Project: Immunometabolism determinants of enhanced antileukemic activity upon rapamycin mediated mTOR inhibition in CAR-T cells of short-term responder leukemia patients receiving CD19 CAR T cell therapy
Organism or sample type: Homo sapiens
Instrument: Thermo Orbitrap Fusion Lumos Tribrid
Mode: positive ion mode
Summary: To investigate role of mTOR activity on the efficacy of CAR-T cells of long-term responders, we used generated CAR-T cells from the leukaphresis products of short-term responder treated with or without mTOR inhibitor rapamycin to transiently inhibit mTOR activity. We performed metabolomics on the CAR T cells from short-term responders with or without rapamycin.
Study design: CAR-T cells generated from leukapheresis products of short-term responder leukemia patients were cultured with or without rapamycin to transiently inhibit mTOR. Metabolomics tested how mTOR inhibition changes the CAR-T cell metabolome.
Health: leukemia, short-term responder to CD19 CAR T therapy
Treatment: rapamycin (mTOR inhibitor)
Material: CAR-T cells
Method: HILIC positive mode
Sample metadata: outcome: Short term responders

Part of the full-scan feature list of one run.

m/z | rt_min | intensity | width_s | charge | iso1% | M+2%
473.265 | 7.99 | 2.1e5 | 75 | - | - | -
759.637 | 8.00 | 4.9e5 | 4 | 1 | 49 | -
862.625 | 8.00 | 3.5e5 | 5 | 1 | 68 | 22
757.621 | 8.00 | 1.9e5 | 3 | 1 | 32 | -
86.096 | 8.01 | 1.0e6 | 2 | - | - | -
95.060 | 8.01 | 4.0e5 | 6 | - | - | -
677.559 | 8.01 | 3.1e5 | 4 | 1 | 47 | -
94.136 | 8.03 | 9.4e5 | 6 | 1 | 8 | -
729.590 | 8.03 | 3.4e5 | 4 | 1 | 52 | -
717.590 | 8.04 | 7.7e5 | 4 | 1 | 43 | 12
101.107 | 8.04 | 4.4e5 | 9 | - | - | -
162.009 | 8.05 | 1.4e6 | 76 | - | - | -
81.045 | 8.05 | 7.9e5 | 4 | - | - | -
164.007 | 8.05 | 6.2e5 | 73 | - | - | -
98.984 | 8.05 | 3.8e5 | 3 | - | - | -
286.073 | 8.05 | 2.6e5 | 12 | - | - | -
343.295 | 8.05 | 2.4e5 | 18 | 1 | 19 | -
104.107 | 8.05 | 2.3e5 | 12 | - | - | -
178.123 | 8.05 | 1.7e5 | 39 | - | - | -
102.055 | 8.05 | 1.6e5 | 59 | - | - | -
196.181 | 8.05 | 1.3e5 | 34 | - | - | -
78.175 | 8.06 | 1.4e6 | 3 | - | - | -
78.176 | 8.06 | 6.2e5 | 3 | - | - | -
78.286 | 8.06 | 5.3e5 | 3 | - | - | -
95.060 | 8.06 | 4.7e5 | 5 | - | - | -
371.264 | 8.06 | 3.9e5 | 4 | 2 | 51 | -
92.037 | 8.06 | 3.9e5 | 18 | - | - | -
125.000 | 8.06 | 2.9e5 | 3 | - | - | -
78.288 | 8.06 | 2.4e5 | 3 | - | - | -
240.232 | 8.06 | 2.0e5 | 10 | - | - | -
436.355 | 8.06 | 1.7e5 | 3 | - | - | -
281.984 | 8.06 | 1.3e5 | 7 | - | - | -
372.310 | 8.06 | 1.2e5 | 4 | - | - | -
175.893 | 8.06 | 1.2e5 | 3 | - | - | -
725.556 | 8.07 | 8.1e5 | 5 | 1 | 49 | -
508.376 | 8.07 | 3.2e5 | 4 | - | - | -
434.339 | 8.07 | 1.7e5 | 4 | - | - | -
722.547 | 8.07 | 1.7e5 | 3 | 2 | 81 | -
371.327 | 8.07 | 1.4e5 | 10 | - | - | -
689.559 | 8.08 | 1.4e6 | 4 | 1 | 39 | 9
